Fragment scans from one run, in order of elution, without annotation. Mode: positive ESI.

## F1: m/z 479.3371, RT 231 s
179.0336 = 86, 181.1199 = 94, 192.0882 = 106, 212.0722 = 86, 227.1342 = 90, 231.1731 = 82, 249.1428 = 235, 250.1550 = 90, 251.1603 = 999, 252.1681 = 337, 266.9960 = 82, 337.1107 = 82, 465.2031 = 82, 469.1824 = 82

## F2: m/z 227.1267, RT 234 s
116.9705 = 94, 133.1006 = 94, 149.0603 = 157, 149.1348 = 86, 152.0534 = 86, 163.9414 = 153, 172.0951 = 94, 173.0510 = 90, 181.9514 = 105, 184.0939 = 112, 186.9557 = 176, 192.0468 = 101, 207.0557 = 90, 227.1245 = 999

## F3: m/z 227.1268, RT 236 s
109.1003 = 101, 124.0904 = 63, 127.0737 = 50, 131.1079 = 46, 133.1020 = 48, 152.1171 = 44, 156.1080 = 46, 157.9816 = 44, 181.9544 = 111, 185.9301 = 46, 186.9556 = 82, 191.1737 = 76, 208.0954 = 48, 227.1251 = 999

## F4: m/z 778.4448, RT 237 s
129.0569 = 109, 161.0072 = 112, 165.0799 = 109, 203.0500 = 112, 383.2741 = 91, 401.2911 = 329, 419.3000 = 999, 420.3079 = 293, 457.2748 = 175, 581.3540 = 386, 582.3509 = 238, 621.3408 = 220, 743.3944 = 112, 778.4402 = 133

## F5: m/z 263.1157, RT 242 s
227.1482 = 35, 245.1553 = 131, 246.1576 = 48, 261.1089 = 999, 263.1130 = 47

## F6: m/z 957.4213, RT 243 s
127.0386 = 98, 129.0538 = 77, 233.0305 = 104, 237.2237 = 119, 243.0518 = 148, 359.0633 = 101, 383.2833 = 169, 401.2910 = 999, 402.2939 = 252, 403.2905 = 110, 419.2965 = 285, 420.3087 = 225, 539.1205 = 199, 957.4197 = 142

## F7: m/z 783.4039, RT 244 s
97.1043 = 95, 297.0959 = 88, 319.6744 = 88, 347.0980 = 99, 420.2962 = 141, 438.3146 = 92, 459.2898 = 120, 460.2975 = 85, 534.2966 = 92, 621.3457 = 752, 622.3422 = 215, 663.3420 = 106, 780.3835 = 127, 783.3979 = 999

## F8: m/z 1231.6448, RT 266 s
177.0878 = 87, 219.0158 = 87, 279.0381 = 129, 311.1776 = 87, 329.1996 = 115, 349.1193 = 101, 473.2400 = 290, 515.2472 = 87, 619.3282 = 238, 635.2928 = 999, 636.2977 = 409, 637.3004 = 136, 641.3137 = 325, 1231.6360 = 492

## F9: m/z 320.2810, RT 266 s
120.0633 = 90, 122.9745 = 79, 145.0507 = 77, 161.0323 = 82, 191.0371 = 207, 200.0440 = 620, 250.2253 = 90, 261.0285 = 95, 266.2491 = 90, 284.2557 = 215, 285.2569 = 102, 302.2688 = 602, 303.2707 = 115, 320.2802 = 999

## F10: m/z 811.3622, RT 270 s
99.0074 = 202, 109.0278 = 151, 117.0171 = 151, 145.0500 = 177, 215.0179 = 137, 233.0285 = 999, 243.0499 = 780, 255.2320 = 127, 359.0614 = 868, 377.0719 = 614, 503.1039 = 381, 521.1138 = 403, 539.1232 = 348, 540.1304 = 122

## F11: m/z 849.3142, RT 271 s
201.0057 = 163, 219.0200 = 130, 237.0244 = 163, 261.0272 = 160, 279.0396 = 269, 280.0428 = 133, 293.1772 = 160, 311.1902 = 180, 329.1942 = 136, 473.2432 = 255, 515.2510 = 125, 635.2957 = 343, 808.0002 = 147, 849.3090 = 999

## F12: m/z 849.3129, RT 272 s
237.0223 = 168, 279.0401 = 115, 293.1802 = 96, 311.1867 = 202, 329.1964 = 115, 353.1961 = 216, 377.0730 = 146, 457.2661 = 104, 473.2445 = 117, 635.2924 = 210, 636.2970 = 186, 675.9575 = 112, 807.9978 = 242, 849.3051 = 999

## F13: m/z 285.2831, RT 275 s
106.0854 = 423, 107.0853 = 189, 109.1006 = 351, 111.0801 = 198, 111.1162 = 243, 139.1076 = 297, 143.0939 = 225, 145.1034 = 306, 233.1329 = 225, 243.2209 = 198, 245.0662 = 198, 267.1940 = 225, 267.2558 = 207, 285.2862 = 999

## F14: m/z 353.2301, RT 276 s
110.0684 = 69, 114.1012 = 69, 120.0684 = 72, 149.0916 = 60, 156.0782 = 207, 167.0672 = 63, 167.1058 = 108, 184.1370 = 66, 213.0373 = 57, 233.1905 = 69, 335.2174 = 153, 337.0996 = 60, 351.2079 = 105, 353.2279 = 999

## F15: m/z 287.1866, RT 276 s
95.0846 = 69, 106.0847 = 117, 111.1164 = 65, 125.0960 = 101, 135.1175 = 89, 143.0916 = 65, 173.1545 = 89, 224.2386 = 105, 233.1845 = 72, 236.2297 = 125, 240.2304 = 96, 254.2479 = 999, 272.2592 = 858, 285.2837 = 228

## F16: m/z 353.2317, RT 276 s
105.0032 = 81, 110.0728 = 253, 120.0880 = 95, 121.0661 = 74, 149.0965 = 74, 167.1032 = 141, 277.2213 = 77, 293.1408 = 81, 305.0265 = 74, 306.2519 = 74, 333.1870 = 81, 335.2154 = 176, 351.2101 = 190, 353.2304 = 999

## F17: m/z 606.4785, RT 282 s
167.1110 = 31, 248.2350 = 39, 250.2538 = 49, 260.2433 = 37, 278.2476 = 51, 280.2635 = 306, 281.2622 = 82, 291.1968 = 55, 298.2735 = 251, 299.2773 = 53, 313.1813 = 74, 316.2847 = 999, 317.2878 = 283, 318.2891 = 46

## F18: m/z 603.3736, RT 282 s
236.1082 = 39, 250.2556 = 47, 251.2675 = 39, 262.2543 = 91, 278.2490 = 61, 280.2633 = 209, 281.2703 = 67, 291.1968 = 71, 298.2767 = 209, 299.2760 = 177, 313.1808 = 68, 314.1815 = 39, 316.2829 = 999, 317.2893 = 244

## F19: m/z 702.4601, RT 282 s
95.0890 = 32, 147.0981 = 34, 197.1897 = 47, 250.2505 = 92, 260.2354 = 47, 278.2484 = 49, 280.2624 = 250, 281.2621 = 91, 298.2758 = 202, 299.2752 = 63, 316.2844 = 999, 317.2868 = 196

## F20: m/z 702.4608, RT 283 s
250.2527 = 44, 260.2292 = 34, 263.2485 = 30, 278.2503 = 42, 280.2613 = 204, 281.2638 = 34, 288.2884 = 34, 298.2732 = 90, 299.2798 = 32, 316.2839 = 999, 317.2866 = 188, 334.2929 = 42, 409.1608 = 33, 702.4535 = 53

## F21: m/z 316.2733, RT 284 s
109.0992 = 33, 137.1326 = 40, 149.0585 = 35, 197.1895 = 72, 214.2197 = 40, 250.2523 = 226, 251.2528 = 59, 260.2397 = 44, 262.2532 = 61, 263.2388 = 56, 280.2639 = 999, 281.2660 = 315, 282.2712 = 38, 298.2750 = 146

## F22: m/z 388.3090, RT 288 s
93.0700 = 84, 111.0803 = 88, 129.0549 = 88, 145.0480 = 76, 146.0557 = 84, 154.1196 = 88, 175.0653 = 80, 181.9770 = 76, 200.0496 = 80, 246.0849 = 80, 320.2361 = 80, 332.0954 = 80, 386.3720 = 118, 388.3036 = 999

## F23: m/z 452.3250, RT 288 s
123.0406 = 70, 135.1220 = 80, 141.1267 = 70, 145.0471 = 110, 146.0485 = 70, 237.2211 = 362, 238.2290 = 141, 255.2322 = 999, 256.2321 = 355, 293.1671 = 74, 311.1833 = 107, 331.2227 = 101, 410.2441 = 74, 431.2242 = 80

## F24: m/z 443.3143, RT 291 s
113.9781 = 72, 127.0714 = 72, 214.0891 = 72, 233.1515 = 999, 233.7587 = 76, 234.1513 = 101, 254.1182 = 76, 269.9636 = 72, 307.2354 = 97, 311.2385 = 69, 312.1441 = 76, 338.3127 = 83, 361.3009 = 76, 432.1787 = 83

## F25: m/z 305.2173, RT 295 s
109.0632 = 77, 119.0856 = 71, 125.1325 = 63, 135.0711 = 63, 137.0982 = 66, 138.9223 = 66, 171.0324 = 66, 193.1309 = 68, 207.0984 = 106, 209.1952 = 66, 287.2025 = 999, 288.2039 = 291, 289.1969 = 111, 303.1886 = 97

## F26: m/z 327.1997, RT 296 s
90.8754 = 186, 97.9720 = 179, 99.1167 = 164, 111.0802 = 171, 153.1609 = 179, 175.1100 = 186, 243.1278 = 186, 251.1066 = 209, 267.2675 = 291, 278.1288 = 171, 285.2790 = 999, 286.2834 = 231, 294.2735 = 253, 312.1052 = 201

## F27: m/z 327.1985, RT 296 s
109.0695 = 51, 123.1203 = 48, 136.0016 = 55, 155.0738 = 90, 198.0636 = 51, 267.2679 = 67, 271.1702 = 55, 285.2797 = 179, 294.2682 = 51, 299.2964 = 51, 310.2045 = 60, 316.6845 = 60, 325.1995 = 51, 327.1952 = 999

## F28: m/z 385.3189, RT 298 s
146.9920 = 66, 153.0922 = 63, 158.0916 = 78, 171.1210 = 63, 199.0975 = 66, 212.1127 = 63, 251.0942 = 66, 322.2851 = 66, 323.2246 = 66, 326.2700 = 91, 352.2854 = 133, 368.2840 = 136, 383.3656 = 157, 385.3149 = 999

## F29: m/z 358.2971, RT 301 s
105.0317 = 76, 108.0896 = 48, 146.1062 = 55, 163.0765 = 161, 179.1425 = 76, 243.0442 = 60, 269.2160 = 48, 278.1820 = 48, 290.2206 = 53, 299.2195 = 186, 300.2178 = 73, 318.7223 = 67, 356.2822 = 57, 358.2940 = 999

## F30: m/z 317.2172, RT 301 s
105.0328 = 149, 105.0713 = 92, 121.0995 = 165, 142.9940 = 88, 147.1125 = 92, 240.1887 = 84, 244.1489 = 84, 256.2492 = 84, 271.2023 = 96, 280.2683 = 88, 298.1899 = 92, 299.2036 = 999, 300.2056 = 299, 301.2006 = 142

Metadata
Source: Homo sapiens
Acquired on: maXis
Run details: material: skin swab
Project: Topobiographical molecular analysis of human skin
